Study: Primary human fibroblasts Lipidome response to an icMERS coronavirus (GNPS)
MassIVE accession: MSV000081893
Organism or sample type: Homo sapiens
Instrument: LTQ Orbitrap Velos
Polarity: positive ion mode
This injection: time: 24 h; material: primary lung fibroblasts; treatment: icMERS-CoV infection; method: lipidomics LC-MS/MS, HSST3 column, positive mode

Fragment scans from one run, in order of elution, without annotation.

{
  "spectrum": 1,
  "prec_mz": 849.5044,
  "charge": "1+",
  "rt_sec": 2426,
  "ms2": [[385.272, 100], [831.661, 60], [311.274, 15], [775.727, 14], [293.304, 12], [695.660, 12], [793.588, 11], [757.655, 11], [762.599, 11], [832.406, 10], [789.717, 7], [465.321, 7], [790.670, 6], [773.915, 6], [269.268, 5], [521.097, 4], [487.439, 4], [818.782, 4], [621.576, 4], [603.577, 4], [677.647, 3], [717.604, 3], [386.109, 3], [665.754, 3], [791.831, 3], [383.370, 3], [463.376, 3], [639.607, 3], [764.576, 3], [377.264, 3], [295.325, 3], [824.865, 3], [255.163, 3], [479.324, 3], [227.252, 3], [531.349, 3]]
}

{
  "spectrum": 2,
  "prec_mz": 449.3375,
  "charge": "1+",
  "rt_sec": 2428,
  "ms2": [[431.406, 100], [419.487, 14], [413.425, 11], [389.398, 9], [432.389, 8], [393.434, 6], [391.413, 6], [433.153, 5], [405.359, 5], [403.423, 5], [407.421, 4], [123.022, 4], [430.528, 4], [151.098, 4], [375.300, 3], [361.300, 3], [308.367, 3], [337.233, 3], [347.281, 3], [235.187, 2], [309.344, 2], [387.306, 2], [351.429, 2], [323.231, 2]]
}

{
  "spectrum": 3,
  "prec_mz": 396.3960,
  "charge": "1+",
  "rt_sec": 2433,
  "ms2": [[378.420, 100], [379.353, 29], [350.395, 15], [337.411, 10], [364.431, 7], [336.395, 7], [130.135, 5], [309.378, 5], [323.350, 5], [361.442, 4], [366.453, 4], [150.985, 4], [267.325, 4], [239.258, 3], [123.135, 3], [308.322, 3], [335.403, 3], [295.292, 3], [169.219, 3], [351.353, 2], [283.328, 2], [183.231, 2], [125.152, 2], [322.299, 2], [139.142, 2], [307.371, 2]]
}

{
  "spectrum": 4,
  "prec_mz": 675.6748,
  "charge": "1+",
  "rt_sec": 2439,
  "ms2": [[184.073, 100], [185.076, 26], [186.077, 9], [545.278, 3], [124.999, 2]]
}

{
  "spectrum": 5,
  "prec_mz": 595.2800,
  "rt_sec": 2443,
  "ms2": [[578.181, 100], [239.219, 22], [322.038, 18], [576.785, 6], [535.458, 3], [539.411, 2]]
}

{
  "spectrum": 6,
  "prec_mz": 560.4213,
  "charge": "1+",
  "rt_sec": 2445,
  "ms2": [[517.325, 100], [499.315, 15], [417.253, 6], [397.368, 6], [138.127, 6], [447.370, 5], [133.086, 4], [145.997, 4], [120.965, 3], [106.890, 3], [500.399, 3], [361.198, 3], [195.003, 3], [249.065, 3], [541.676, 3], [121.989, 3], [492.542, 3], [176.841, 3], [270.823, 3], [242.214, 3], [154.840, 2]]
}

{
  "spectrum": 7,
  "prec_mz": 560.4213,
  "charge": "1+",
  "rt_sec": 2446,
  "ms2": [[499.480, 100], [517.363, 76], [543.439, 73], [542.463, 70], [473.357, 40], [541.739, 37], [502.464, 18], [500.486, 18], [525.446, 12], [363.292, 11], [501.444, 11], [515.444, 10], [528.564, 10], [514.515, 9], [447.424, 8], [421.408, 7], [498.851, 7], [448.303, 7], [503.500, 7], [516.398, 7], [524.630, 7], [484.427, 7], [458.493, 6], [475.255, 6], [437.436, 5], [294.222, 5], [405.366, 5], [476.353, 5], [335.278, 4], [471.537, 4], [486.397, 4], [297.149, 4], [444.387, 4], [504.362, 4], [406.488, 4], [441.227, 4]]
}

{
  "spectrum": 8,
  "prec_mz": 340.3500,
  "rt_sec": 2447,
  "ms2": [[323.378, 100], [322.392, 59], [305.337, 50], [304.339, 35], [255.297, 5], [227.248, 4], [284.328, 4], [199.236, 3], [164.113, 3], [283.327, 3], [256.308, 3], [150.130, 2], [149.170, 2], [228.243, 2], [171.148, 2], [324.209, 2]]
}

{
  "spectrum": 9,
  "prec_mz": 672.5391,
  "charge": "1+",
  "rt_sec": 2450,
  "ms2": [[560.494, 100], [475.477, 47], [612.641, 25], [561.250, 6], [501.596, 6], [655.591, 5], [500.511, 4], [613.600, 4], [363.400, 4], [654.526, 3], [476.413, 3], [657.628, 3], [556.615, 3], [598.673, 2], [597.618, 2], [518.453, 2], [527.551, 2]]
}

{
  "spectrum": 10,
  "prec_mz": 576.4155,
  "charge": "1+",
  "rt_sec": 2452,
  "ms2": [[558.507, 100], [559.494, 81], [557.599, 34], [515.343, 18], [516.544, 17], [518.559, 17], [521.427, 13], [517.500, 13], [491.558, 11], [474.453, 11], [533.539, 10], [532.488, 9], [476.445, 9], [544.532, 8], [489.418, 8], [446.433, 7], [519.731, 7], [494.349, 7], [541.437, 6], [530.544, 6], [539.786, 5], [488.583, 5], [543.497, 5], [568.143, 5], [500.457, 5], [531.520, 5], [475.395, 5], [529.659, 4], [522.695, 4], [528.505, 4], [277.205, 4], [267.297, 4], [487.803, 4], [383.336, 4], [404.426, 4], [548.619, 4]]
}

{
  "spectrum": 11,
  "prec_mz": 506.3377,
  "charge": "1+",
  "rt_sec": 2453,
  "ms2": [[488.482, 100], [489.448, 27], [408.359, 12], [446.518, 8], [373.273, 7], [432.693, 6], [447.538, 5], [460.536, 5], [450.486, 5], [424.928, 4], [497.499, 4], [360.300, 4], [474.558, 4], [238.156, 3], [376.454, 3], [451.098, 3], [444.424, 3], [394.476, 3], [459.480, 3], [498.195, 3], [334.295, 3], [294.316, 3], [282.109, 3], [352.363, 2], [284.329, 2], [436.210, 2], [490.269, 2], [418.266, 2], [478.337, 2], [365.299, 2], [471.472, 2], [462.481, 2]]
}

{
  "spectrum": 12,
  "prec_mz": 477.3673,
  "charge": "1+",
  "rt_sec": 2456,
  "ms2": [[459.491, 100], [460.369, 31], [445.429, 22], [421.330, 21], [441.466, 17], [419.403, 10], [349.420, 7], [403.413, 6], [417.449, 6], [420.457, 6], [431.480, 6], [401.467, 5], [361.341, 4], [211.176, 4], [335.362, 4], [435.441, 4], [209.262, 4], [433.462, 4], [357.316, 4], [251.306, 3], [351.387, 3], [221.187, 3], [279.246, 3], [294.194, 3], [432.436, 3], [379.397, 3], [387.292, 3], [285.283, 3], [407.502, 3], [442.434, 3], [355.346, 3], [418.394, 3], [469.044, 3], [392.408, 3], [191.241, 3], [307.323, 3]]
}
